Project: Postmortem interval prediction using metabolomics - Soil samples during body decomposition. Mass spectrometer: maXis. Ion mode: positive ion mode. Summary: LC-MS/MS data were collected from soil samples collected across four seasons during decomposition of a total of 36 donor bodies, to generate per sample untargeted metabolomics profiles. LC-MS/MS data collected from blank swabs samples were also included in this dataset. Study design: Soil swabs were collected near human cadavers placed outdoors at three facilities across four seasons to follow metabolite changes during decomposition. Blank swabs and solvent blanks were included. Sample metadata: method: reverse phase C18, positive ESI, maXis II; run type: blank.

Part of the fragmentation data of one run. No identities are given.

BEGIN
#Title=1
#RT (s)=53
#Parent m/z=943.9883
Peak m/z	norm. int.
941.5706	58
941.5110	83
887.5346	63
845.9641	51
677.9750	77
635.2926	46
595.1720	46
547.5963	100
545.9417	88
526.0183	95
480.4812	52
458.8724	95
340.8461	65
331.9465	80
END

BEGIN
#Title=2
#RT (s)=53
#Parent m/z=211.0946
Peak m/z	norm. int.
200.8464	16
196.9707	18
165.0741	22
150.0589	17
149.0636	100
149.0455	71
149.0096	12
130.9174	4
105.0364	59
92.0526	12
END

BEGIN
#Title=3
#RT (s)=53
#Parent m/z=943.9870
Peak m/z	norm. int.
943.9869	100
903.9696	5
761.1286	4
658.9553	7
544.9316	7
540.2255	7
461.0191	6
458.1679	7
433.9482	6
424.9768	6
424.4593	5
368.4271	9
348.0005	7
337.1095	5
END

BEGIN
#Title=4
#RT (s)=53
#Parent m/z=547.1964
Peak m/z	norm. int.
529.3260	3
511.1534	2
489.0365	2
365.1392	2
339.1133	3
338.1092	21
338.0458	3
337.1055	100
299.0542	2
255.0687	2
234.0762	5
233.0802	18
233.0307	3
232.9319	3
END

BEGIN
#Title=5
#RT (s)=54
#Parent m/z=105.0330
Peak m/z	norm. int.
105.0348	100
105.0135	12
104.9804	15
END

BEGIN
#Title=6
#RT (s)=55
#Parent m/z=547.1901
Peak m/z	norm. int.
487.2609	3
468.9980	4
339.1082	6
338.1084	40
338.0608	7
337.1060	100
336.9936	3
336.6783	4
261.1042	3
247.8996	4
238.0550	3
234.0839	3
233.0758	10
231.0947	5
END

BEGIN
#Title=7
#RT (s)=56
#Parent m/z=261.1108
Peak m/z	norm. int.
242.2269	79
238.9461	70
235.0715	79
167.0965	100
117.1441	40
END

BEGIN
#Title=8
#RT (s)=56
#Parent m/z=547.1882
Peak m/z	norm. int.
445.1865	3
377.0274	3
338.1102	21
337.1005	100
337.0456	13
336.9846	3
287.1563	2
261.0926	3
245.0308	3
234.0720	4
233.0850	16
208.0844	4
183.0285	2
155.8168	2
END

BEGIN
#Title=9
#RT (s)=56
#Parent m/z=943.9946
Peak m/z	norm. int.
902.0353	44
901.9786	61
791.0187	68
770.9921	38
751.0007	100
739.0582	44
657.9273	43
597.1666	43
565.0417	52
438.7479	49
423.0121	55
337.0944	43
318.9244	39
250.9109	43
END

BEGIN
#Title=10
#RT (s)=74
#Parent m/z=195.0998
Peak m/z	norm. int.
166.1683	12
161.1320	100
133.0799	70
113.0983	60
END

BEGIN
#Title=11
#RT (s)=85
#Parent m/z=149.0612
Peak m/z	norm. int.
149.0629	100
132.0066	3
106.0448	7
105.0332	27
END

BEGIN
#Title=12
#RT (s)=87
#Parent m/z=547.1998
Peak m/z	norm. int.
385.0546	4
365.1130	4
338.1010	17
338.0667	9
338.0204	4
337.2086	5
337.1022	100
337.0532	8
337.0212	7
336.9905	4
233.0855	13
231.0366	4
181.0806	4
133.9768	4
END

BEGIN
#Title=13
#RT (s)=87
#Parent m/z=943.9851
Peak m/z	norm. int.
943.9955	100
940.1126	4
901.9890	3
789.9882	4
678.0587	4
660.8174	4
635.2932	4
598.9086	5
565.9567	5
545.9697	4
452.1734	6
410.6687	4
338.1202	6
323.0564	5
END

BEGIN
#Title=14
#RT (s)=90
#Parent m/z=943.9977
Peak m/z	norm. int.
925.9363	56
789.9882	77
769.9194	69
686.0779	63
657.9855	81
647.1911	52
566.9611	45
548.7804	69
523.9971	63
511.8963	92
454.9390	74
321.9186	100
319.9278	42
236.9426	77
END

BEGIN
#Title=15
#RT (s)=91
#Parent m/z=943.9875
Peak m/z	norm. int.
943.9902	100
941.4484	3
924.2482	3
901.9545	5
728.9736	3
663.3860	4
633.1008	3
621.8243	4
616.9794	3
439.8774	4
343.0234	3
337.1038	6
269.0372	3
256.9360	3
END

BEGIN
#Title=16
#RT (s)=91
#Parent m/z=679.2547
Peak m/z	norm. int.
383.1717	2
367.1557	4
367.1320	3
366.1312	21
366.0741	4
365.1324	100
365.0550	7
354.2011	2
339.1190	2
338.1092	13
337.9958	2
337.1060	61
337.0578	8
243.0961	3
END

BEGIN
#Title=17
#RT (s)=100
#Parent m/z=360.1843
Peak m/z	norm. int.
353.9939	5
340.9222	11
313.0772	14
164.1405	3
164.0836	37
163.0675	100
163.0426	18
105.0349	24
END

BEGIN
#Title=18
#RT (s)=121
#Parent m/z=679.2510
Peak m/z	norm. int.
384.9357	1
368.1367	1
366.1379	18
366.0536	2
365.3445	1
365.1364	100
338.1018	9
338.0357	1
337.1053	55
319.1897	1
277.1763	1
END

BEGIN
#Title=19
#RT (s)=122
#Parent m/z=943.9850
Peak m/z	norm. int.
902.9747	100
782.1165	56
657.8742	60
635.7213	96
630.8485	51
602.9221	70
564.0006	70
473.1198	51
454.7578	86
386.4723	47
379.0064	92
365.1470	75
342.9004	51
234.0877	56
END

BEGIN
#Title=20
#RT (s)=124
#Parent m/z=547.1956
Peak m/z	norm. int.
517.1750	2
515.1793	2
498.5043	2
431.1027	2
365.1281	3
339.1021	5
338.1053	15
337.1049	100
336.9983	3
249.0778	2
234.0910	4
233.0705	13
149.0619	2
149.0443	2
END

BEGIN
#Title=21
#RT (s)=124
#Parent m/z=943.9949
Peak m/z	norm. int.
944.0025	100
940.2210	7
816.7192	5
610.9459	6
567.0002	6
545.9367	7
493.9152	7
467.0413	8
451.9458	6
433.0428	6
371.0323	5
337.1036	5
302.1839	8
234.9524	7
END

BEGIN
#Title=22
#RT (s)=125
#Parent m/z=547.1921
Peak m/z	norm. int.
540.0046	2
509.4702	3
347.9090	2
339.0980	3
338.1052	25
337.1048	100
337.0136	4
298.9052	2
247.0901	3
234.0840	4
234.0392	4
233.0796	22
172.1248	4
161.9974	2
END

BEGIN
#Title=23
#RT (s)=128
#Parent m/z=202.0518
Peak m/z	norm. int.
202.0498	100
179.0183	18
87.0307	17
END

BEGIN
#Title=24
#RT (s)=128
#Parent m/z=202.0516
Peak m/z	norm. int.
202.0517	100
183.0803	27
178.9924	17
139.1084	26
111.0630	4
110.1457	7
97.0964	15
END

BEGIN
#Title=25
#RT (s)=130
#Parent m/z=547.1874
Peak m/z	norm. int.
538.5089	2
528.5138	2
507.9919	3
505.1227	2
339.0798	2
338.1100	17
337.1040	100
336.9988	4
336.9572	3
268.0292	2
245.9374	2
238.9495	2
233.0786	19
233.0345	3
END

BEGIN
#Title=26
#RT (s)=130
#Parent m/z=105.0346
Peak m/z	norm. int.
105.1303	3
105.0632	9
105.0347	100
105.0047	11
END

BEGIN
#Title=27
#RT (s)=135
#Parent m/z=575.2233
Peak m/z	norm. int.
528.1857	8
383.0861	8
366.1339	30
366.0439	11
365.1336	100
357.1832	8
338.1061	23
337.0989	42
311.1872	11
291.0376	10
261.1103	29
233.1115	12
233.0806	13
197.0145	10
END

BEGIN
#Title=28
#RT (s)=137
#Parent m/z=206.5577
Peak m/z	norm. int.
196.9802	12
178.9932	17
168.9885	14
161.0000	16
105.0358	100
105.0213	23
END

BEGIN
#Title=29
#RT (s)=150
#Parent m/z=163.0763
Peak m/z	norm. int.
106.1323	7
106.0371	30
105.0315	100
END

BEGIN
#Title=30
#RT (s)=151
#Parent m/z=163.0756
Peak m/z	norm. int.
163.0722	100
105.0391	13
END

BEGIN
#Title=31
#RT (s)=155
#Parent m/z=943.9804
Peak m/z	norm. int.
943.9916	100
901.9648	7
770.1472	9
675.0148	8
658.9474	9
480.4800	8
433.9344	8
425.0676	8
424.4985	11
422.4085	7
365.1340	10
360.9937	10
342.9053	7
337.1213	11
END

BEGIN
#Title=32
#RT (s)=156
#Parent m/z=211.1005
Peak m/z	norm. int.
211.0972	27
186.9652	28
149.0621	100
149.0222	21
149.0105	19
105.0394	37
END

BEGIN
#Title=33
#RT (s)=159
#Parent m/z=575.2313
Peak m/z	norm. int.
457.8881	8
433.0571	7
366.1334	21
366.0910	10
365.1361	100
365.0827	15
364.8728	7
338.1582	6
338.1063	12
337.1097	50
337.0685	18
262.0977	8
261.1059	13
233.0786	13
END

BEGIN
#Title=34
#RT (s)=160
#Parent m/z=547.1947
Peak m/z	norm. int.
545.1190	3
475.0016	2
366.1399	3
339.2197	4
339.0989	5
338.1046	18
338.0708	11
337.9806	2
337.1023	100
331.9930	2
234.0699	5
233.0765	19
228.8970	4
134.9745	2
END

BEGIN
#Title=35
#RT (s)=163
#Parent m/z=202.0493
Peak m/z	norm. int.
202.0513	100
185.1060	22
181.0431	18
157.1296	34
118.0919	32
END

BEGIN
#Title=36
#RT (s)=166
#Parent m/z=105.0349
Peak m/z	norm. int.
105.0340	100
92.0208	16
END

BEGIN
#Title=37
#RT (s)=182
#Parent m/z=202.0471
Peak m/z	norm. int.
202.0484	100
177.9674	14
167.1063	16
141.0907	10
END

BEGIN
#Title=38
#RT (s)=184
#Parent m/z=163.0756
Peak m/z	norm. int.
163.0786	100
113.0678	19
105.0348	83
END

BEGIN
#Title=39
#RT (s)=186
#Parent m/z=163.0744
Peak m/z	norm. int.
105.0358	100
END

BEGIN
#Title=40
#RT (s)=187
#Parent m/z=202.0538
Peak m/z	norm. int.
202.0519	100
196.0716	19
185.1258	20
183.1130	14
179.0031	21
152.9949	20
END

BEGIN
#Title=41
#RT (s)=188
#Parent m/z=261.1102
Peak m/z	norm. int.
227.1639	100
164.0771	94
105.0348	100
END

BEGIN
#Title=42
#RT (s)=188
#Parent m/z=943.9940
Peak m/z	norm. int.
943.9897	100
941.4758	8
901.9567	7
737.6036	6
711.2366	6
539.0549	9
508.4875	13
439.2118	9
402.8488	6
365.0942	7
337.1094	6
337.0500	10
317.0814	11
292.8657	9
END

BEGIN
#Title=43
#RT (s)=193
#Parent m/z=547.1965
Peak m/z	norm. int.
527.0169	2
465.8059	2
435.1169	2
339.1129	4
338.1073	24
338.0614	2
337.1042	100
336.9902	2
287.9954	2
263.0967	2
236.0653	2
234.0769	3
233.0777	19
115.9640	3
END

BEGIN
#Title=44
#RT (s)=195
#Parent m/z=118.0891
Peak m/z	norm. int.
118.2661	6
118.0885	100
END

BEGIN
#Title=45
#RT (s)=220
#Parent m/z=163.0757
Peak m/z	norm. int.
163.0725	100
115.0640	13
106.0282	13
105.0343	29
105.0138	10
END

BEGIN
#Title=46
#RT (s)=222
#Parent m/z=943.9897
Peak m/z	norm. int.
721.0128	63
629.9125	83
603.1129	76
582.1634	65
565.9639	100
481.4760	95
464.9352	86
436.9404	87
433.9479	65
422.0604	62
395.1774	73
393.0144	83
392.0237	79
259.1027	100
END

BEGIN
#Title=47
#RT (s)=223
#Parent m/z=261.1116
Peak m/z	norm. int.
261.1134	100
249.0464	8
242.2092	11
207.0241	8
185.0217	3
172.9813	13
165.9388	4
146.1691	4
END

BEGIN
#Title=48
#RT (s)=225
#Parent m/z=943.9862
Peak m/z	norm. int.
943.9933	100
901.9980	6
886.9774	6
870.2035	6
813.4867	6
661.3443	7
658.9880	6
561.0499	6
546.0133	5
447.7948	7
424.4229	12
407.0051	7
338.0814	7
321.8687	8
END

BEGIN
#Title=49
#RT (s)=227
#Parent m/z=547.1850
Peak m/z	norm. int.
538.5066	3
389.0418	3
371.0703	2
368.3879	2
339.1021	3
338.1083	12
337.1045	100
337.0344	6
336.9637	4
235.0916	3
234.0825	4
233.0766	16
204.9324	2
181.0878	3
END

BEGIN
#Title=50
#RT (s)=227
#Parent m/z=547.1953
Peak m/z	norm. int.
545.4423	2
544.9589	3
507.0408	2
433.9532	2
421.2193	2
417.0765	3
338.1060	18
337.1082	100
236.1670	2
235.1027	3
234.0875	3
233.0723	13
233.0255	3
76.9022	2
END

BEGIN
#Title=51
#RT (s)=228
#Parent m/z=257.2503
Peak m/z	norm. int.
257.2518	100
241.1474	20
240.1672	30
239.1501	27
234.0619	16
233.0777	18
221.0822	22
220.2158	35
215.0271	17
150.0444	14
END

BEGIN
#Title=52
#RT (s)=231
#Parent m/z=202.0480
Peak m/z	norm. int.
202.0502	100
183.1292	14
116.9676	11
97.0963	16
91.0511	12
END

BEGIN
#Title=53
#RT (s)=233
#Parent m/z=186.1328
Peak m/z	norm. int.
186.1340	100
169.0907	3
164.1171	29
163.1165	55
163.0769	9
158.0616	4
146.8630	4
145.1222	12
145.1000	10
139.0663	10
127.0836	3
95.0861	13
END

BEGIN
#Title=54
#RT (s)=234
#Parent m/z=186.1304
Peak m/z	norm. int.
186.1279	100
182.1075	35
181.1215	14
181.1048	16
181.0888	10
167.1348	15
163.1172	76
163.0658	24
162.9253	13
146.0984	11
145.0904	41
127.1011	18
121.1035	15
79.0074	9
END

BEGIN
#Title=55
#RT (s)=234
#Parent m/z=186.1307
Peak m/z	norm. int.
182.1346	12
181.1255	58
167.0741	15
164.1276	17
164.0822	5
163.1201	100
163.0666	14
161.9819	12
137.0069	16
105.0343	20
END

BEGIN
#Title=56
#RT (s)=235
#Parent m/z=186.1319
Peak m/z	norm. int.
186.1339	100
182.1352	9
181.1275	71
163.1130	80
149.1281	10
146.9660	13
127.0940	5
END

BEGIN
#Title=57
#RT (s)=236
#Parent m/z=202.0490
Peak m/z	norm. int.
202.0517	100
194.0406	11
179.9351	12
178.9823	21
156.9818	9
142.0914	17
127.0828	16
END

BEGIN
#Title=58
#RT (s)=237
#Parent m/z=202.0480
Peak m/z	norm. int.
202.0512	100
179.0086	18
164.1415	10
109.1002	11
105.0311	11
105.0174	12
END

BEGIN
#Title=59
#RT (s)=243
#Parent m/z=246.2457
Peak m/z	norm. int.
246.2429	100
228.1498	9
227.1824	11
225.0629	14
223.0668	12
191.0170	9
169.1018	15
164.9883	11
124.0815	21
END

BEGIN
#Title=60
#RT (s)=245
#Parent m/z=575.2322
Peak m/z	norm. int.
542.1462	7
409.0763	5
380.1183	8
366.1442	26
365.9188	5
365.1396	100
361.6921	6
338.0917	19
337.1034	61
303.0339	8
261.0974	6
233.0869	14
209.0441	8
179.0065	7
END

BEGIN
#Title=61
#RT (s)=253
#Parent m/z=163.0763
Peak m/z	norm. int.
163.0788	100
105.0334	85
END

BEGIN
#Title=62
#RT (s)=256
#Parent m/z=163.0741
Peak m/z	norm. int.
106.7131	8
105.0287	100
104.9890	31
END

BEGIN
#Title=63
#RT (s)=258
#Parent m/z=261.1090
Peak m/z	norm. int.
258.2484	35
256.0552	21
256.0273	42
165.0918	79
163.0596	100
END

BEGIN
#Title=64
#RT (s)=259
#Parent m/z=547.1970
Peak m/z	norm. int.
513.9984	4
377.1117	4
365.1390	3
339.1173	5
338.1057	27
337.1027	100
337.0025	4
336.9501	3
329.1956	3
313.2237	3
311.1829	4
272.0821	3
233.0753	24
133.9614	3
END

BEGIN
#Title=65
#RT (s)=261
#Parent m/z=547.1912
Peak m/z	norm. int.
364.9400	3
345.0702	4
339.0955	3
338.1045	22
338.0375	6
337.1040	100
337.0491	10
326.0631	4
307.0085	5
263.0749	3
234.1022	3
233.0831	9
233.0523	4
131.9716	5
END

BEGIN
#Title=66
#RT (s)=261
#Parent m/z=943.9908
Peak m/z	norm. int.
943.9888	100
941.3239	6
929.2921	2
795.9606	5
660.9909	8
630.9073	8
607.3077	5
557.0903	6
493.0859	4
437.0946	10
360.9796	7
347.2666	4
338.0855	7
337.0956	17
END

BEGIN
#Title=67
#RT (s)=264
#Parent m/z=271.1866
Peak m/z	norm. int.
271.1899	100
233.7562	6
105.0378	21
END

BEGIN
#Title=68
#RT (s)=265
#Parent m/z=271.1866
Peak m/z	norm. int.
251.2063	43
247.2243	31
235.1957	72
234.0746	47
229.0391	100
228.9747	38
194.1778	42
178.9978	63
177.1080	39
136.0991	52
111.0953	57
110.0964	61
89.0638	80
END

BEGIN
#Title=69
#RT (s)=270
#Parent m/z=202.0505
Peak m/z	norm. int.
202.0499	100
187.1408	12
142.0578	11
115.9968	11
END

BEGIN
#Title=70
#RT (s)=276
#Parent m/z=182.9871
Peak m/z	norm. int.
179.9465	21
179.0001	14
177.9650	30
160.9666	29
159.9745	100
143.8185	23
141.9272	20
END

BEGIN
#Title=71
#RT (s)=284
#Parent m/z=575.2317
Peak m/z	norm. int.
424.2408	9
367.1425	6
366.1677	8
366.1457	8
366.1129	14
365.1345	100
337.1027	44
337.0573	11
336.9637	6
285.0749	9
263.1147	9
261.1032	14
233.0548	8
233.0310	10
END

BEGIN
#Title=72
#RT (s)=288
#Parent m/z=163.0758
Peak m/z	norm. int.
163.0763	100
106.0280	8
END

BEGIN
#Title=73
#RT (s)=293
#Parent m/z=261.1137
Peak m/z	norm. int.
261.1143	100
219.1131	14
216.0929	14
184.0986	15
139.0749	18
END

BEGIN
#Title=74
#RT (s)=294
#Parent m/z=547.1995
Peak m/z	norm. int.
511.0885	7
477.0221	3
373.2263	3
365.1292	9
339.1216	11
338.1068	32
337.1060	100
337.0416	11
336.2827	7
306.9823	5
253.0663	6
249.0547	6
245.9408	9
233.0778	18
END

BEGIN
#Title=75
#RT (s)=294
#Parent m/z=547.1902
Peak m/z	norm. int.
526.9329	3
513.1847	3
507.9943	4
339.1089	4
338.0990	17
338.0492	3
337.1063	100
337.0438	10
336.0027	3
332.8013	3
332.2183	3
234.0885	4
233.0830	16
151.9805	3
END

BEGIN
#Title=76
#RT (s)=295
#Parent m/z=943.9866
Peak m/z	norm. int.
943.9814	100
901.1448	4
769.4705	5
741.1180	4
535.2496	4
475.1658	4
464.7744	6
391.0885	5
382.9895	4
338.1125	8
337.1089	16
319.0457	4
313.1828	5
228.9573	8
END

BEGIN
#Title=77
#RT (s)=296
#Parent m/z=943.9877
Peak m/z	norm. int.
943.9781	100
879.9924	7
749.0895	8
645.0516	10
591.2187	7
580.8115	7
533.2161	7
519.0801	8
391.0330	6
337.1236	8
337.0997	11
330.7779	12
274.9084	10
250.9195	7
END

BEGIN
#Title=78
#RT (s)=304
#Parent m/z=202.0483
Peak m/z	norm. int.
202.0466	100
178.2184	6
96.0883	15
95.0851	23
END

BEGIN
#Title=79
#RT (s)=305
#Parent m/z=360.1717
Peak m/z	norm. int.
357.2381	5
343.1756	9
341.2002	7
337.2027	5
235.0348	13
227.1871	11
172.0100	2
165.0760	8
164.0817	19
164.0331	13
163.0753	100
151.1158	12
105.0324	10
END

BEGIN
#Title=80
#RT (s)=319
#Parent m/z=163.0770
Peak m/z	norm. int.
163.0770	100
106.0449	12
106.0301	11
105.0320	33
END

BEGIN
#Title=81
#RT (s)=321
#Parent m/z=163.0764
Peak m/z	norm. int.
163.0729	100
105.0327	17
103.3388	4
END

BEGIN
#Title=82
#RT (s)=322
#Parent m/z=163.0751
Peak m/z	norm. int.
160.9462	14
105.0312	100
END

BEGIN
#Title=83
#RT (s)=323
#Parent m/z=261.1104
Peak m/z	norm. int.
255.2231	100
END

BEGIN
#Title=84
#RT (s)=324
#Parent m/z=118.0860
Peak m/z	norm. int.
118.0850	100
118.0667	20
117.0944	22
END

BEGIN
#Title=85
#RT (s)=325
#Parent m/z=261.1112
Peak m/z	norm. int.
261.1135	100
243.1644	23
END

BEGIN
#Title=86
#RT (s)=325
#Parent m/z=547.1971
Peak m/z	norm. int.
365.1398	4
339.1294	2
338.1088	12
337.1034	100
333.9889	3
285.0607	2
278.9900	3
261.0860	3
235.1060	3
234.0753	6
233.0797	13
END

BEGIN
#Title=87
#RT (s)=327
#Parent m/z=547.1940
Peak m/z	norm. int.
527.0469	4
511.2187	4
487.2059	4
413.9109	5
339.2055	3
339.1241	3
338.1080	28
338.0686	8
337.1746	3
337.1053	100
271.0298	3
256.9676	3
250.8956	3
233.0764	19
END

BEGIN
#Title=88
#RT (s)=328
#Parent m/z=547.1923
Peak m/z	norm. int.
409.0631	2
399.0782	3
375.0571	2
362.9953	3
340.0863	5
338.1095	19
338.0172	3
337.1054	100
297.2402	3
247.0796	4
233.0805	23
193.0157	3
185.9466	4
163.0763	3
END

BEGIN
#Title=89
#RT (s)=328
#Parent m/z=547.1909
Peak m/z	norm. int.
512.1836	4
406.9362	6
340.1057	4
339.1175	4
338.1010	17
338.0381	4
337.1976	3
337.1060	100
337.0404	8
327.9611	3
233.0825	23
233.0571	3
232.0922	4
109.8755	4
END

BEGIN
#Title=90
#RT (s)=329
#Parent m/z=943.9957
Peak m/z	norm. int.
919.7577	30
659.9246	40
632.0107	61
550.0572	47
387.2146	61
384.7947	69
349.8563	46
338.1087	59
298.9951	61
290.9277	59
263.0729	36
252.0147	33
244.9954	100
202.2533	22
END

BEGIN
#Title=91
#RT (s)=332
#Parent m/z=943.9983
Peak m/z	norm. int.
943.9930	100
940.6432	4
879.0798	4
725.2531	5
696.0197	6
664.1646	5
663.3766	5
635.3199	4
629.0420	6
451.0842	9
440.0633	6
434.0579	7
366.1068	6
216.0320	8
END
